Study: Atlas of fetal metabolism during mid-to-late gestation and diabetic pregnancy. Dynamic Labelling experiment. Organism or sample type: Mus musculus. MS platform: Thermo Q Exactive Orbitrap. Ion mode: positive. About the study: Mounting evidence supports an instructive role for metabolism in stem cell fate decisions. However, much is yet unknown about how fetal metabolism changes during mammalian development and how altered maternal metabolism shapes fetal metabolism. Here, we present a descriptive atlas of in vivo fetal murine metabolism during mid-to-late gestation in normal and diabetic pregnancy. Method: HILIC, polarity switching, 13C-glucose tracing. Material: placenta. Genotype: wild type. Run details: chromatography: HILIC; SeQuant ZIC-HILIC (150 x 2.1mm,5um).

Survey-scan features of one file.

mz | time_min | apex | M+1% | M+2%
515.187 | 6.79 | 3.0e4 | - | -
125.107 | 6.79 | 2.8e4 | - | -
154.048 | 6.79 | 2.6e4 | - | -
174.112 | 6.79 | 2.0e4 | - | -
127.039 | 6.79 | 1.4e4 | - | -
279.047 | 6.79 | 1.4e4 | - | -
187.060 | 6.79 | 1.2e4 | - | -
199.169 | 6.79 | 1.2e4 | - | -
107.086 | 6.79 | 9.2e3 | - | -
128.082 | 6.79 | 6.8e3 | - | -
212.086 | 6.84 | 1.2e5 | - | -
162.076 | 6.84 | 1.1e5 | - | -
164.029 | 6.84 | 1.0e5 | - | -
216.086 | 6.84 | 6.4e4 | - | -
320.073 | 6.84 | 6.0e4 | - | -
187.107 | 6.84 | 4.5e4 | - | -
124.087 | 6.84 | 4.4e4 | - | -
240.117 | 6.84 | 4.2e4 | - | -
142.086 | 6.84 | 3.2e4 | - | -
423.182 | 6.84 | 3.0e4 | - | -
125.071 | 6.84 | 3.0e4 | - | -
198.043 | 6.84 | 2.9e4 | - | -
205.118 | 6.84 | 2.8e4 | - | -
574.094 | 6.84 | 2.7e4 | - | -
128.071 | 6.84 | 2.6e4 | - | -
246.097 | 6.84 | 2.6e4 | - | -
212.111 | 6.84 | 2.4e4 | - | -
126.091 | 6.84 | 2.4e4 | - | -
145.049 | 6.84 | 2.3e4 | - | -
384.149 | 6.84 | 2.2e4 | - | -
810.131 | 6.84 | 2.1e4 | - | -
123.055 | 6.84 | 2.1e4 | - | -
188.092 | 6.84 | 2.0e4 | - | -
332.074 | 6.84 | 1.8e4 | - | -
112.076 | 6.84 | 1.4e4 | - | -
193.082 | 6.84 | 1.3e4 | - | -
107.071 | 6.84 | 1.3e4 | - | -
255.091 | 6.84 | 9.5e3 | - | -
174.087 | 6.90 | 9.4e4 | 11 | -
354.076 | 6.90 | 8.3e4 | - | -
